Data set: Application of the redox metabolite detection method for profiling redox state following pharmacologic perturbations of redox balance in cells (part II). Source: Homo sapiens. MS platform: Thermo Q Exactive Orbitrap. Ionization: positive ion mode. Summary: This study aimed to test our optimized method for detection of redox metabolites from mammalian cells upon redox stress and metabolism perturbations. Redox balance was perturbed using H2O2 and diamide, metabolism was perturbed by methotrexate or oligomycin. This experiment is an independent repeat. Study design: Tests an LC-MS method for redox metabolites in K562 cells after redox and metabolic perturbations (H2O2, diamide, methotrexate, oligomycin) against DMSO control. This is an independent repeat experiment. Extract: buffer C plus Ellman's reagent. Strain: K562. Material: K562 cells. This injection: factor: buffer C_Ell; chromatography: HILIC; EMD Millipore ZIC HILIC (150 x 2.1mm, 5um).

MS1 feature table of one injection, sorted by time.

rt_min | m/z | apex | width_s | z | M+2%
13.09 | 172.169 | 5.2e4 | 59 | - | -
13.09 | 562.993 | 4.7e4 | 22 | - | -
13.13 | 933.887 | 2.8e5 | 9 | - | -
13.13 | 561.943 | 2.8e5 | 26 | - | -
13.13 | 545.964 | 1.9e5 | 26 | - | -
13.13 | 933.609 | 1.6e5 | 28 | - | -
13.13 | 621.819 | 8.8e4 | 15 | - | -
13.13 | 884.523 | 8.3e4 | 17 | - | -
13.13 | 257.153 | 7.0e4 | 31 | - | -
13.13 | 659.921 | 6.7e4 | 22 | - | -
13.17 | 988.760 | 9.1e4 | 11 | - | -
13.17 | 145.049 | 5.9e4 | 81 | - | -
13.17 | 137.065 | 4.9e4 | 9 | - | -
13.17 | 585.959 | 4.7e4 | 20 | - | -
13.20 | 154.044 | 2.4e5 | 521 | - | -
13.20 | 152.056 | 1.3e5 | 39 | - | -
13.20 | 487.213 | 9.1e4 | 22 | - | -
13.20 | 546.966 | 6.3e4 | 31 | - | -
13.20 | 203.150 | 5.1e4 | 17 | - | -
13.20 | 227.175 | 5.0e4 | 20 | - | -
13.20 | 198.128 | 4.9e4 | 13 | - | -
13.20 | 505.959 | 4.8e4 | 20 | - | -
13.24 | 325.160 | 1.1e5 | 22 | - | -
13.24 | 665.925 | 7.1e4 | 26 | - | -
13.24 | 464.372 | 5.9e4 | 44 | - | -
13.24 | 589.943 | 5.6e4 | 22 | - | -
13.24 | 681.902 | 4.8e4 | 20 | - | -
13.28 | 137.065 | 1.3e5 | 15 | - | -
13.28 | 933.943 | 1.1e5 | 9 | - | -
13.28 | 186.912 | 5.8e4 | 18 | - | -
13.28 | 203.006 | 5.4e4 | 24 | - | -
13.28 | 90.091 | 4.6e4 | 24 | - | -
13.28 | 159.168 | 4.6e4 | 17 | - | -
13.31 | 128.953 | 2.3e5 | 26 | - | -
13.31 | 164.930 | 2.2e5 | 22 | - | -
13.31 | 933.718 | 1.2e5 | 20 | - | -
13.31 | 621.066 | 8.2e4 | 13 | - | -
13.31 | 710.649 | 6.1e4 | 9 | - | -
13.31 | 223.063 | 5.2e4 | 9 | - | -
13.31 | 198.905 | 4.9e4 | 15 | - | -
13.31 | 268.103 | 4.7e4 | 24 | - | -
13.31 | 372.065 | 4.6e4 | 24 | - | -
13.35 | 218.984 | 9.5e4 | 28 | - | -
13.35 | 217.950 | 8.2e4 | 22 | - | -
13.35 | 172.133 | 5.5e4 | 22 | - | -
13.35 | 162.929 | 5.3e4 | 18 | - | -
13.39 | 714.474 | 9.0e4 | 22 | - | -
13.39 | 139.077 | 6.5e4 | 31 | - | -
13.39 | 177.957 | 5.8e4 | 26 | - | -
13.42 | 988.584 | 1.9e5 | 9 | - | -
13.42 | 137.066 | 1.7e5 | 11 | - | -
13.42 | 147.162 | 9.6e4 | 15 | - | -
13.42 | 255.097 | 8.8e4 | 33 | - | -
13.42 | 538.162 | 5.5e4 | 20 | - | -
13.46 | 714.809 | 2.0e5 | 22 | - | -
13.46 | 137.078 | 7.6e4 | 13 | - | -
13.46 | 692.077 | 6.1e4 | 13 | - | -
13.46 | 430.993 | 5.9e4 | 13 | - | -
13.46 | 124.039 | 4.7e4 | 11 | - | -
13.50 | 129.138 | 9.8e5 | 22 | - | -
13.50 | 355.154 | 2.7e5 | 61 | - | -
13.50 | 189.134 | 1.5e5 | 22 | - | -
13.50 | 231.069 | 1.4e5 | 31 | - | -
13.50 | 670.102 | 1.3e5 | 22 | - | -
13.50 | 621.067 | 1.2e5 | 9 | - | -
13.50 | 283.036 | 1.0e5 | 24 | - | -
13.50 | 209.074 | 1.0e5 | 24 | - | -
13.50 | 509.090 | 6.6e4 | 20 | - | -
13.50 | 291.023 | 5.4e4 | 11 | - | -
13.50 | 266.078 | 4.9e4 | 9 | - | -
13.50 | 198.128 | 4.9e4 | 11 | - | -
13.50 | 576.409 | 4.8e4 | 9 | - | -
13.50 | 221.149 | 4.6e4 | 13 | - | -
13.53 | 191.076 | 9.5e5 | 22 | 1 | -
13.53 | 289.053 | 3.0e5 | 26 | - | -
13.53 | 311.035 | 1.6e5 | 26 | - | -
13.53 | 359.163 | 1.6e5 | 17 | - | -
13.53 | 714.892 | 1.3e5 | 9 | - | -
13.53 | 387.029 | 1.2e5 | 17 | - | -
13.53 | 225.052 | 1.2e5 | 28 | - | -
13.53 | 128.070 | 9.9e4 | 41 | - | -
13.53 | 210.108 | 9.7e4 | 24 | - | -
13.53 | 409.012 | 8.9e4 | 24 | - | -
13.53 | 451.123 | 7.9e4 | 20 | - | -
13.53 | 315.199 | 7.7e4 | 11 | - | -
13.53 | 267.058 | 7.2e4 | 13 | - | -
13.53 | 529.970 | 6.3e4 | 24 | - | -
13.53 | 143.106 | 5.4e4 | 35 | - | -
13.53 | 400.147 | 5.3e4 | 26 | - | -
13.53 | 177.109 | 4.9e4 | 11 | - | -
13.53 | 435.145 | 4.9e4 | 9 | - | -
13.53 | 101.107 | 4.7e4 | 9 | - | -
13.57 | 84.081 | 9.0e5 | 17 | - | -
13.57 | 129.102 | 8.3e5 | 17 | - | -
13.57 | 293.217 | 1.9e5 | 15 | - | -
13.57 | 714.641 | 1.8e5 | 33 | - | -
13.57 | 138.068 | 1.7e5 | 31 | - | -
13.57 | 331.164 | 1.4e5 | 20 | - | -
13.57 | 429.141 | 1.2e5 | 11 | - | -
13.57 | 328.011 | 1.0e5 | 239 | - | -
